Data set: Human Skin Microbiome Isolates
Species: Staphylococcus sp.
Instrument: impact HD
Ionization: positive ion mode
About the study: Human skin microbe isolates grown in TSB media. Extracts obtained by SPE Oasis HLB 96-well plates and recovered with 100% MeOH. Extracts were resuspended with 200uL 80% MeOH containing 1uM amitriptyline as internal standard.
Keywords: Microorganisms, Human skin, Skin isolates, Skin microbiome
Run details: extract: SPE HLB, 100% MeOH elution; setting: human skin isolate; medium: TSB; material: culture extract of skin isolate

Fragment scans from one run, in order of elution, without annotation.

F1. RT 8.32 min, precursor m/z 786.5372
<pre>
'124.060' '100'
'551.326' '49'
'607.391' '47'
'495.263' '34'
'663.454' '27'
'552.331' '22'
'608.397' '17'
'496.265' '16'
'664.456' '13'
'122.070' '12'
'105.041' '12'
'125.061' '9'
'439.200' '5'
'497.269' '4'
</pre>

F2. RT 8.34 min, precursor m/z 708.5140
<pre>
'551.328' '100'
'495.263' '87'
'607.390' '74'
'663.456' '51'
'608.395' '39'
'552.331' '35'
'664.458' '31'
'496.264' '30'
'439.197' '20'
'497.269' '8'
'665.463' '8'
'609.401' '6'
'553.336' '6'
'440.199' '3'
</pre>

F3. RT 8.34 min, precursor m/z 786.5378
<pre>
'124.060' '100'
'551.325' '56'
'607.390' '37'
'495.263' '36'
'663.454' '33'
'608.395' '21'
'552.328' '17'
'105.040' '15'
'122.069' '14'
'664.459' '11'
'496.268' '11'
'125.062' '7'
'439.194' '5'
'609.404' '4'
</pre>

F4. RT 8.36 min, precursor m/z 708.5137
<pre>
'551.326' '100'
'495.263' '96'
'607.390' '86'
'663.456' '49'
'608.393' '40'
'552.330' '39'
'496.267' '28'
'664.459' '26'
'439.199' '17'
'609.397' '11'
'497.269' '7'
'553.335' '6'
'665.461' '4'
'440.203' '4'
</pre>

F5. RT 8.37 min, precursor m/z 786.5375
<pre>
'124.060' '100'
'551.325' '51'
'607.391' '50'
'495.262' '37'
'663.454' '32'
'552.329' '17'
'608.396' '16'
'122.069' '15'
'664.457' '15'
'496.265' '10'
'105.041' '10'
'125.062' '9'
'439.196' '6'
'553.332' '4'
</pre>

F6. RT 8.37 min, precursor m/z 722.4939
<pre>
'685.437' '100'
'686.441' '33'
'551.327' '14'
'495.263' '14'
'607.391' '12'
'663.452' '6'
'608.393' '5'
'552.329' '5'
'496.265' '4'
'687.443' '3'
'439.196' '3'
'664.458' '3'
</pre>

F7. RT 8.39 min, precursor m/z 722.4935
<pre>
'685.437' '100'
'686.441' '33'
'495.262' '16'
'551.326' '14'
'607.390' '12'
'663.456' '7'
'608.393' '6'
'552.331' '6'
'496.266' '5'
'439.197' '3'
'687.442' '3'
'664.457' '3'
</pre>

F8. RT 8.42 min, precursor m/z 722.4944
<pre>
'685.437' '100'
'686.441' '31'
'551.327' '16'
'495.263' '15'
'607.390' '14'
'663.454' '7'
'552.332' '6'
'608.394' '6'
'496.267' '5'
'664.457' '3'
'439.196' '3'
'687.441' '2'
</pre>

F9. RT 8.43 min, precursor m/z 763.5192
<pre>
'101.041' '100'
'551.327' '36'
'495.262' '27'
'607.395' '22'
'663.456' '21'
'102.045' '14'
'552.336' '13'
'102.099' '13'
'496.265' '10'
'664.461' '8'
'608.391' '8'
'439.208' '6'
'497.268' '4'
'665.329' '4'
</pre>

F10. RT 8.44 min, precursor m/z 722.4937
<pre>
'685.437' '100'
'686.441' '36'
'495.262' '14'
'551.327' '12'
'607.389' '11'
'663.454' '6'
'608.395' '5'
'552.331' '5'
'496.267' '4'
'439.198' '3'
'687.445' '3'
'664.458' '2'
</pre>

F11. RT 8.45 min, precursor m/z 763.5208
<pre>
'101.041' '100'
'607.390' '27'
'663.452' '19'
'551.328' '18'
'495.262' '13'
'102.096' '10'
'608.402' '9'
'496.262' '8'
'664.321' '8'
'552.341' '6'
'102.046' '5'
'665.311' '5'
</pre>

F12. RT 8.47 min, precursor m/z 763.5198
<pre>
'101.040' '100'
'607.388' '17'
'663.452' '15'
'551.329' '14'
'495.261' '12'
'552.332' '9'
'102.097' '7'
'608.394' '6'
'664.453' '4'
'102.044' '3'
</pre>

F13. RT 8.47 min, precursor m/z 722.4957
<pre>
'685.438' '100'
'686.441' '33'
'551.327' '11'
'495.263' '9'
'607.392' '9'
'663.454' '5'
'608.393' '4'
'552.331' '4'
'687.444' '3'
'496.267' '3'
'439.196' '2'
</pre>

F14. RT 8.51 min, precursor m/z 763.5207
<pre>
'101.040' '100'
'551.328' '21'
'102.097' '17'
'495.263' '16'
'102.045' '11'
'552.323' '11'
'496.264' '8'
'663.446' '7'
'607.382' '7'
'664.459' '6'
'608.395' '6'
'664.319' '5'
</pre>

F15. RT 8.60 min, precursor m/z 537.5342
<pre>
'282.266' '100'
'283.270' '20'
'281.283' '16'
'299.294' '13'
'300.298' '4'
'256.249' '3'
'284.273' '3'
'311.284' '2'
'90.944' '2'
</pre>

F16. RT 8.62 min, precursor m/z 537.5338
<pre>
'282.266' '100'
'283.268' '25'
'281.282' '16'
'299.292' '14'
'300.298' '6'
</pre>

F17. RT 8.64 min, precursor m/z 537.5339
<pre>
'282.266' '100'
'283.270' '24'
'299.293' '17'
'281.282' '16'
'300.297' '4'
'254.238' '2'
'284.276' '2'
</pre>

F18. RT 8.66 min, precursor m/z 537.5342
<pre>
'282.267' '100'
'283.270' '21'
'281.282' '15'
'299.293' '12'
'300.297' '3'
'284.274' '3'
</pre>

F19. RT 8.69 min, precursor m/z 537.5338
<pre>
'282.266' '100'
'283.270' '20'
'281.282' '14'
'299.293' '13'
'300.299' '3'
'284.279' '2'
</pre>

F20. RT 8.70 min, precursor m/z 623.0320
<pre>
'540.003' '100'
'623.031' '72'
'477.986' '34'
'558.016' '27'
'393.963' '23'
'475.988' '21'
'331.944' '14'
'455.983' '12'
'415.966' '12'
'413.972' '11'
'541.005' '8'
'289.932' '7'
'351.951' '6'
'457.972' '6'
</pre>

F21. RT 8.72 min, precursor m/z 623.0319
<pre>
'540.003' '100'
'623.032' '73'
'558.016' '37'
'477.986' '36'
'393.964' '19'
'475.989' '17'
'455.979' '16'
'415.968' '14'
'351.949' '11'
'331.943' '11'
'541.005' '10'
'413.969' '10'
'457.979' '7'
'353.948' '6'
</pre>

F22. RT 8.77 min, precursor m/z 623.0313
<pre>
'540.005' '100'
'623.031' '73'
'558.015' '35'
'477.985' '32'
'475.988' '23'
'393.965' '22'
'455.982' '16'
'415.966' '14'
'331.942' '13'
'351.950' '11'
'413.969' '9'
'541.005' '9'
'290.916' '7'
'353.943' '6'
</pre>

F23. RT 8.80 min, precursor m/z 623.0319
<pre>
'540.003' '100'
'623.033' '76'
'558.013' '30'
'477.984' '30'
'393.962' '20'
'455.986' '18'
'413.970' '17'
'475.990' '15'
'331.946' '12'
'415.966' '10'
'351.949' '10'
'541.008' '8'
'373.958' '6'
'289.929' '6'
</pre>

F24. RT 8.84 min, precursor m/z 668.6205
<pre>
'283.250' '100'
'311.284' '78'
'284.254' '23'
'668.621' '21'
'312.288' '15'
'309.268' '8'
'226.935' '7'
'123.013' '4'
'107.939' '4'
'497.270' '3'
</pre>

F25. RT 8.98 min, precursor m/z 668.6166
<pre>
'283.250' '100'
'311.283' '90'
'668.620' '30'
'312.287' '22'
'284.251' '15'
'226.936' '13'
'285.256' '5'
'309.264' '5'
'158.942' '5'
'666.633' '4'
'90.946' '4'
</pre>

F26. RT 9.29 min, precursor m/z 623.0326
<pre>
'540.005' '100'
'623.032' '80'
'477.986' '41'
'558.015' '36'
'393.963' '32'
'475.990' '26'
'455.982' '23'
'415.968' '17'
'331.943' '15'
'413.971' '14'
'351.952' '11'
'289.932' '9'
'541.006' '9'
'457.981' '9'
</pre>

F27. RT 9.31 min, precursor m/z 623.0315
<pre>
'540.004' '100'
'623.032' '70'
'477.985' '40'
'558.016' '35'
'393.964' '26'
'475.988' '25'
'455.983' '19'
'415.965' '16'
'331.944' '15'
'413.970' '15'
'351.951' '10'
'289.930' '9'
'541.005' '8'
'125.964' '6'
</pre>

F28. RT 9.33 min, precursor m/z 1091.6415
<pre>
'1091.639' '100'
'402.165' '37'
'501.236' '28'
'289.072' '22'
'653.301' '18'
'784.390' '14'
'403.162' '11'
'374.168' '10'
'294.165' '9'
'147.088' '9'
'498.270' '9'
'86.064' '7'
'602.289' '7'
'584.279' '7'
</pre>

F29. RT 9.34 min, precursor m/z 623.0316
<pre>
'540.004' '100'
'623.032' '81'
'477.985' '43'
'558.015' '35'
'393.964' '25'
'475.990' '22'
'455.983' '21'
'413.969' '19'
'331.944' '15'
'415.965' '14'
'541.008' '10'
'289.931' '10'
'457.979' '8'
'351.951' '8'
</pre>

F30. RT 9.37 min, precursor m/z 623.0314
<pre>
'540.004' '100'
'623.032' '80'
'477.984' '43'
'558.015' '32'
'475.989' '25'
'393.964' '25'
'455.984' '21'
'413.970' '16'
'415.966' '14'
'331.944' '13'
'541.007' '10'
'351.950' '9'
'289.930' '8'
'457.979' '8'
</pre>
